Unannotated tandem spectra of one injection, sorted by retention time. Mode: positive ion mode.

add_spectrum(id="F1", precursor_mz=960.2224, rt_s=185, data={226.938: 50, 337.284: 51, 339.180: 405, 340.189: 70, 341.199: 165, 357.200: 74, 358.200: 55, 420.185: 56, 644.009: 999, 645.007: 49, 732.440: 46})

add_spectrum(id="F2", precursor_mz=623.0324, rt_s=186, data={289.932: 56, 331.943: 84, 351.950: 73, 393.965: 200, 413.971: 125, 415.967: 112, 455.982: 165, 457.979: 55, 475.990: 182, 477.986: 294, 540.004: 768, 541.006: 101, 558.016: 242, 623.032: 999})

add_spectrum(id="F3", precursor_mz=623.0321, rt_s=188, data={289.929: 46, 331.943: 104, 351.950: 80, 393.962: 187, 413.969: 110, 415.966: 119, 455.983: 171, 457.979: 50, 475.989: 172, 477.985: 324, 540.004: 834, 541.005: 95, 558.016: 252, 623.032: 999})

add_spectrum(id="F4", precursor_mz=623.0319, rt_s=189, data={289.932: 49, 331.944: 90, 351.951: 72, 393.963: 167, 413.972: 131, 415.966: 128, 455.982: 156, 457.979: 48, 475.989: 181, 477.985: 312, 540.004: 837, 541.005: 91, 558.014: 288, 623.032: 999})

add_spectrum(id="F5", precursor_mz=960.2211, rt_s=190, data={158.941: 60, 339.138: 47, 339.186: 440, 340.179: 96, 341.198: 217, 342.205: 72, 343.212: 50, 357.189: 92, 420.191: 51, 644.009: 999, 645.010: 132})

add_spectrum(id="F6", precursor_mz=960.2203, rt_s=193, data={150.067: 119, 243.104: 101, 295.152: 85, 339.186: 720, 340.187: 154, 341.198: 272, 354.881: 65, 357.193: 73, 358.198: 69, 420.187: 248, 421.192: 55, 644.012: 999, 645.019: 160, 670.697: 67})

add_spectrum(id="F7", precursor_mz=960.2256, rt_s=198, data={158.941: 98, 226.934: 73, 339.183: 406, 340.188: 198, 341.197: 266, 342.199: 63, 343.214: 109, 357.196: 107, 358.204: 86, 644.012: 999, 645.020: 200, 864.995: 50})

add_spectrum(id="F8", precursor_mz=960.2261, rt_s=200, data={339.185: 569, 341.197: 373, 342.200: 121, 344.216: 69, 357.191: 133, 644.014: 999, 645.011: 62, 720.424: 50})

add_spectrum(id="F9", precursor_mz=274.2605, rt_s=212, data={70.033: 46, 84.930: 91, 88.046: 30, 102.063: 68, 106.060: 96, 155.064: 24, 158.905: 59, 212.924: 21, 214.898: 25, 230.231: 31, 256.247: 229, 257.257: 43, 274.261: 999})

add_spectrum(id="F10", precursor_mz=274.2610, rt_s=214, data={70.034: 59, 84.929: 43, 88.047: 88, 97.962: 23, 102.063: 53, 106.058: 111, 140.894: 19, 158.908: 20, 186.902: 29, 210.934: 18, 230.232: 52, 256.250: 118, 257.254: 47, 274.261: 999})

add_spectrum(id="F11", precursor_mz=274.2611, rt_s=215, data={84.932: 53, 85.072: 39, 88.045: 123, 99.959: 26, 106.059: 88, 158.905: 36, 192.890: 26, 210.932: 32, 212.218: 42, 228.951: 25, 230.234: 73, 250.924: 27, 256.249: 201, 274.261: 999})

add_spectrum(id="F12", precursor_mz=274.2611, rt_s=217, data={84.932: 44, 88.046: 101, 102.063: 76, 106.059: 66, 134.902: 31, 186.902: 50, 192.919: 21, 194.896: 27, 194.931: 22, 228.941: 22, 230.236: 40, 256.249: 212, 274.261: 999})

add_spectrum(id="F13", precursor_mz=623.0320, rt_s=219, data={289.931: 61, 331.944: 104, 351.950: 73, 393.964: 199, 413.970: 131, 415.966: 123, 455.982: 149, 457.978: 51, 475.989: 171, 477.985: 317, 540.004: 851, 541.007: 86, 558.014: 284, 623.032: 999})

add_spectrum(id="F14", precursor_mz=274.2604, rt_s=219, data={84.930: 51, 88.046: 39, 102.065: 89, 105.043: 25, 106.060: 147, 130.977: 25, 158.907: 31, 174.879: 33, 176.916: 22, 206.959: 31, 256.250: 236, 257.249: 48, 274.262: 999})

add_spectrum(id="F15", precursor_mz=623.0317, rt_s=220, data={289.932: 58, 331.943: 123, 351.952: 62, 393.963: 200, 413.971: 121, 415.966: 127, 455.983: 153, 457.980: 47, 475.989: 179, 477.986: 342, 540.004: 813, 541.005: 72, 558.015: 270, 623.032: 999})

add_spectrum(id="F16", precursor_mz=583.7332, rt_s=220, data={114.065: 438, 142.062: 824, 170.076: 510, 197.110: 383, 215.120: 429, 227.985: 491, 229.985: 374, 250.104: 211, 308.152: 232, 362.189: 230, 391.192: 999, 409.201: 311, 425.233: 236, 441.236: 222})

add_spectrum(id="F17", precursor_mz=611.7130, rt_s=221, data={227.987: 212, 229.984: 153, 331.129: 99, 354.129: 123, 386.031: 112, 388.029: 102, 473.129: 86, 523.159: 85, 531.166: 773, 531.668: 387, 532.165: 999, 532.666: 468, 533.165: 233, 611.714: 402})

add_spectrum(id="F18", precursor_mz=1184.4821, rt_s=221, data={215.102: 368, 215.120: 444, 227.986: 292, 229.983: 234, 243.098: 768, 384.206: 525, 391.190: 303, 409.201: 252, 498.100: 999, 499.099: 311, 500.097: 908, 550.285: 424, 1164.471: 318, 1166.470: 333})

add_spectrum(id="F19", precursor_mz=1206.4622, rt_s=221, data={226.932: 32, 611.596: 25, 823.273: 25, 1028.354: 25, 1045.370: 128, 1046.375: 137, 1047.369: 151, 1048.376: 95, 1049.379: 32, 1188.455: 35, 1204.465: 868, 1206.464: 999})

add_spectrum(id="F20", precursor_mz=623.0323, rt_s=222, data={289.931: 48, 331.942: 84, 351.950: 68, 393.963: 208, 413.970: 113, 415.966: 111, 455.983: 142, 457.979: 48, 475.989: 180, 477.985: 258, 540.004: 861, 541.005: 99, 558.015: 285, 623.033: 999})

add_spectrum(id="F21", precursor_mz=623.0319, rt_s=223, data={289.931: 76, 331.943: 99, 351.953: 79, 393.964: 199, 413.971: 151, 415.967: 100, 455.983: 170, 457.978: 57, 475.991: 226, 477.985: 341, 540.004: 904, 541.006: 104, 558.016: 294, 623.032: 999})

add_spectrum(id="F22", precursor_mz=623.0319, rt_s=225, data={289.931: 55, 331.945: 94, 351.951: 77, 393.964: 192, 413.971: 110, 415.967: 105, 455.982: 152, 457.979: 50, 475.988: 192, 477.985: 324, 540.004: 862, 541.006: 92, 558.015: 263, 623.032: 999})

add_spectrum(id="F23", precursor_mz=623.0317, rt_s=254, data={289.931: 51, 331.944: 90, 351.952: 85, 393.963: 188, 413.970: 106, 415.965: 109, 455.983: 166, 457.980: 44, 475.990: 169, 477.985: 347, 540.005: 887, 541.008: 90, 558.014: 255, 623.032: 999})

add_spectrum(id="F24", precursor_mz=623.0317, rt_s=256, data={289.932: 57, 331.943: 99, 351.951: 73, 393.963: 183, 413.971: 136, 415.967: 115, 455.983: 169, 457.980: 56, 475.989: 192, 477.986: 342, 540.004: 828, 541.008: 99, 558.016: 287, 623.032: 999})

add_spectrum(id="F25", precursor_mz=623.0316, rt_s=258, data={289.932: 56, 331.944: 104, 351.951: 70, 393.964: 169, 413.971: 128, 415.967: 130, 455.982: 147, 457.978: 56, 475.989: 183, 477.985: 330, 540.004: 838, 541.008: 90, 558.015: 279, 623.032: 999})

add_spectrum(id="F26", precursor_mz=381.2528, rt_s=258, data={97.962: 63, 127.013: 60, 171.043: 316, 188.899: 64, 206.914: 72, 214.900: 64, 264.010: 64, 283.924: 60, 295.897: 55, 297.979: 79, 310.913: 56, 339.186: 163, 381.252: 999})

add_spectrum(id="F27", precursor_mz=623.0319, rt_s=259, data={289.932: 66, 331.944: 90, 351.950: 67, 393.963: 191, 413.972: 118, 415.967: 110, 455.983: 181, 457.980: 51, 475.991: 213, 477.986: 352, 540.003: 870, 541.006: 106, 558.015: 256, 623.031: 999})

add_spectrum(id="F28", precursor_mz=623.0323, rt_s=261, data={289.931: 63, 331.943: 111, 351.951: 82, 393.964: 202, 413.971: 144, 415.967: 134, 455.982: 163, 457.978: 61, 475.989: 225, 477.987: 300, 540.004: 895, 541.007: 105, 558.015: 302, 623.032: 999})

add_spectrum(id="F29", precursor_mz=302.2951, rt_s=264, data={84.930: 29, 88.047: 104, 92.028: 30, 95.056: 59, 106.060: 75, 119.055: 34, 121.075: 39, 173.076: 40, 175.127: 28, 211.133: 31, 258.266: 54, 284.284: 120, 285.288: 35, 302.294: 999})

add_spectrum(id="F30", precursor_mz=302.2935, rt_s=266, data={81.039: 24, 84.927: 28, 88.047: 133, 102.064: 26, 106.060: 77, 107.060: 30, 131.061: 26, 160.905: 28, 201.115: 25, 258.275: 25, 258.926: 26, 284.282: 222, 285.289: 43, 302.293: 999})

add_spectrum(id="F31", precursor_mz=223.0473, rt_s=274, data={74.016: 60, 118.973: 118, 130.980: 69, 168.948: 110, 176.963: 114, 190.983: 808, 191.984: 204, 196.958: 193, 207.015: 999, 208.017: 88, 208.996: 702, 210.994: 164})

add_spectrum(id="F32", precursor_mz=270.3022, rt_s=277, data={102.101: 30, 114.103: 9, 125.033: 8, 130.978: 9, 148.992: 10, 155.061: 10, 174.880: 8, 184.187: 28, 186.202: 267, 187.208: 36, 226.235: 11, 244.934: 11, 254.230: 8, 270.302: 999})

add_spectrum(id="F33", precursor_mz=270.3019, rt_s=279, data={85.070: 9, 102.100: 37, 115.973: 7, 132.906: 9, 133.074: 8, 184.187: 20, 186.202: 299, 187.209: 31, 196.922: 9, 224.927: 10, 226.242: 7, 270.302: 999})

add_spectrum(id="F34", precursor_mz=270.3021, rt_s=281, data={85.070: 8, 102.099: 30, 114.891: 8, 152.923: 8, 184.184: 21, 186.166: 8, 186.202: 373, 187.203: 34, 230.876: 8, 270.303: 999})

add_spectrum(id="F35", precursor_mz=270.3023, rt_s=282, data={102.101: 37, 132.905: 25, 133.006: 14, 156.869: 14, 161.022: 12, 178.910: 14, 184.192: 20, 186.201: 306, 187.203: 21, 237.916: 13, 238.909: 17, 270.302: 999})

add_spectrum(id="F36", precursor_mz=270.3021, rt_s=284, data={84.929: 19, 102.100: 40, 130.978: 31, 132.902: 16, 137.065: 18, 158.168: 23, 160.902: 34, 186.203: 222, 187.204: 32, 188.894: 14, 206.910: 15, 270.302: 999})

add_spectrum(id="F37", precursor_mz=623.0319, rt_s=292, data={289.931: 52, 331.944: 91, 351.952: 70, 393.963: 193, 413.969: 104, 415.967: 108, 455.983: 159, 457.979: 62, 475.990: 194, 477.986: 315, 540.004: 838, 541.006: 106, 558.014: 247, 623.032: 999})

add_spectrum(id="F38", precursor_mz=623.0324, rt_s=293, data={289.931: 53, 331.943: 97, 351.951: 71, 393.963: 192, 413.970: 111, 415.966: 104, 455.982: 188, 457.979: 46, 475.990: 170, 477.984: 285, 540.004: 810, 541.005: 90, 558.016: 269, 623.032: 999})

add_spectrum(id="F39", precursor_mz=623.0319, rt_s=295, data={289.929: 53, 331.944: 77, 351.951: 70, 393.964: 188, 413.970: 106, 415.968: 132, 455.983: 155, 457.980: 51, 475.989: 182, 477.985: 350, 540.005: 859, 541.007: 105, 558.015: 275, 623.032: 999})

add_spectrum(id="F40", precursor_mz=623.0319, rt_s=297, data={289.932: 55, 331.944: 89, 351.952: 68, 353.946: 55, 393.964: 169, 413.970: 125, 415.965: 121, 455.983: 158, 475.989: 176, 477.985: 316, 540.004: 884, 541.006: 81, 558.015: 272, 623.032: 999})

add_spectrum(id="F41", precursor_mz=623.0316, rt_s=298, data={289.931: 57, 331.944: 88, 351.950: 77, 393.964: 212, 413.972: 147, 415.965: 110, 455.982: 192, 457.980: 69, 475.989: 233, 477.985: 388, 540.004: 895, 541.005: 108, 558.015: 296, 623.033: 999})

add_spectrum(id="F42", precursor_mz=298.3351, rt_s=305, data={84.928: 61, 126.011: 51, 133.077: 45, 158.904: 55, 160.902: 55, 169.081: 53, 176.920: 63, 186.202: 550, 187.206: 58, 206.913: 52, 213.115: 66, 232.914: 73, 254.267: 76, 298.334: 999})

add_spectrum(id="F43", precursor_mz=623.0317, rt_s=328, data={289.931: 48, 331.943: 95, 351.950: 78, 393.964: 182, 413.972: 118, 415.966: 129, 455.982: 170, 457.978: 64, 475.989: 189, 477.986: 285, 540.004: 848, 541.006: 93, 558.016: 265, 623.032: 999})

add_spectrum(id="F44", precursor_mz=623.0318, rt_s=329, data={289.932: 58, 331.945: 109, 351.951: 88, 393.963: 204, 413.971: 114, 415.966: 124, 455.983: 186, 457.978: 54, 475.988: 202, 477.985: 324, 540.004: 871, 541.008: 109, 558.015: 283, 623.031: 999})

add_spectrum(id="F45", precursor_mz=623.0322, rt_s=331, data={289.931: 55, 331.944: 94, 351.948: 70, 393.963: 160, 413.971: 90, 415.966: 106, 455.981: 178, 457.977: 48, 475.989: 193, 477.986: 335, 540.003: 830, 541.007: 116, 558.014: 291, 623.031: 999})

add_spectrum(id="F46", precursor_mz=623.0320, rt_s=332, data={289.930: 47, 331.944: 104, 351.950: 71, 393.963: 179, 413.970: 97, 415.966: 121, 455.983: 175, 457.979: 45, 475.989: 185, 477.986: 309, 540.003: 831, 541.007: 107, 558.015: 268, 623.032: 999})

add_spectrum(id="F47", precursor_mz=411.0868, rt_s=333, data={162.895: 43, 256.959: 31, 411.087: 999})

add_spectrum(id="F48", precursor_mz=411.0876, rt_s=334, data={159.096: 35, 214.898: 27, 325.132: 27, 411.086: 999})

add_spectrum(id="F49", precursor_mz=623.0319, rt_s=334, data={289.929: 47, 331.944: 73, 351.950: 60, 393.963: 187, 413.971: 113, 415.967: 100, 455.982: 143, 457.979: 49, 475.989: 153, 477.985: 276, 540.004: 818, 541.005: 99, 558.016: 256, 623.032: 999})

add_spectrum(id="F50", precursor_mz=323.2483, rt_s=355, data={79.023: 125, 81.041: 183, 91.026: 95, 93.040: 263, 95.058: 273, 107.060: 199, 109.074: 116, 121.076: 298, 133.078: 177, 135.093: 249, 147.096: 183, 151.094: 99, 207.156: 999, 208.157: 102})

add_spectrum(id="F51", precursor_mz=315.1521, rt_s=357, data={84.930: 116, 105.042: 94, 122.986: 89, 133.078: 89, 135.091: 92, 143.063: 75, 145.079: 79, 147.056: 88, 161.073: 105, 169.080: 77, 173.073: 77, 185.112: 89, 187.095: 99, 315.153: 999})

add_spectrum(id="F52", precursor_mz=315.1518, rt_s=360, data={95.057: 115, 105.042: 189, 107.058: 120, 121.075: 145, 133.075: 164, 135.055: 94, 145.078: 219, 157.078: 80, 159.094: 93, 171.098: 142, 173.108: 75, 175.090: 78, 177.068: 93, 315.152: 999})

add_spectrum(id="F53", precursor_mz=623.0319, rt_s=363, data={289.930: 60, 331.943: 109, 351.951: 65, 393.962: 206, 413.970: 129, 415.966: 120, 455.982: 172, 457.979: 54, 475.989: 205, 477.985: 355, 540.005: 801, 541.003: 92, 558.016: 253, 623.032: 999})

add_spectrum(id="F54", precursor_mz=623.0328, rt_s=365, data={125.967: 45, 331.944: 83, 351.951: 69, 393.964: 191, 413.971: 117, 415.966: 122, 455.982: 174, 457.975: 52, 475.989: 191, 477.985: 348, 540.005: 877, 541.007: 85, 558.016: 247, 623.032: 999})

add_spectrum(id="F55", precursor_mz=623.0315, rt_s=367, data={289.931: 45, 331.943: 97, 351.951: 69, 393.963: 175, 413.970: 120, 415.967: 111, 455.982: 149, 457.975: 44, 475.989: 172, 477.986: 320, 540.004: 746, 541.007: 82, 558.015: 266, 623.033: 999})

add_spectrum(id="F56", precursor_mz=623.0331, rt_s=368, data={289.929: 54, 331.944: 109, 351.951: 77, 393.965: 188, 413.970: 131, 415.966: 98, 455.983: 174, 457.979: 57, 475.990: 186, 477.986: 302, 540.004: 852, 541.005: 95, 558.014: 271, 623.031: 999})

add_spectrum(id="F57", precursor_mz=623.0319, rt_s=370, data={289.930: 56, 331.945: 90, 351.952: 81, 393.963: 203, 413.970: 134, 415.965: 149, 455.984: 167, 457.978: 60, 475.990: 221, 477.985: 336, 540.004: 836, 541.007: 115, 558.016: 304, 623.032: 999})

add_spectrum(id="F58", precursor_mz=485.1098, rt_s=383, data={365.101: 38, 485.109: 999})

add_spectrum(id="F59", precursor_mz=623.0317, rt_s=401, data={289.931: 51, 331.943: 95, 351.952: 73, 393.964: 169, 413.970: 118, 415.967: 125, 455.982: 166, 457.978: 51, 475.989: 200, 477.985: 327, 540.004: 802, 541.008: 96, 558.016: 274, 623.032: 999})

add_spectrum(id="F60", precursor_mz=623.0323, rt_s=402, data={289.929: 68, 331.944: 118, 351.954: 77, 393.964: 195, 413.971: 107, 415.966: 128, 455.983: 202, 457.978: 65, 475.992: 188, 477.985: 350, 540.004: 940, 541.007: 91, 558.014: 280, 623.031: 999})

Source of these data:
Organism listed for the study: Rivulariaceae
MS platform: maXis
Method: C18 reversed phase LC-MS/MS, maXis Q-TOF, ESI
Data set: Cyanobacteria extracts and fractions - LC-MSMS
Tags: Rivulariaceae, Cyanobacteria
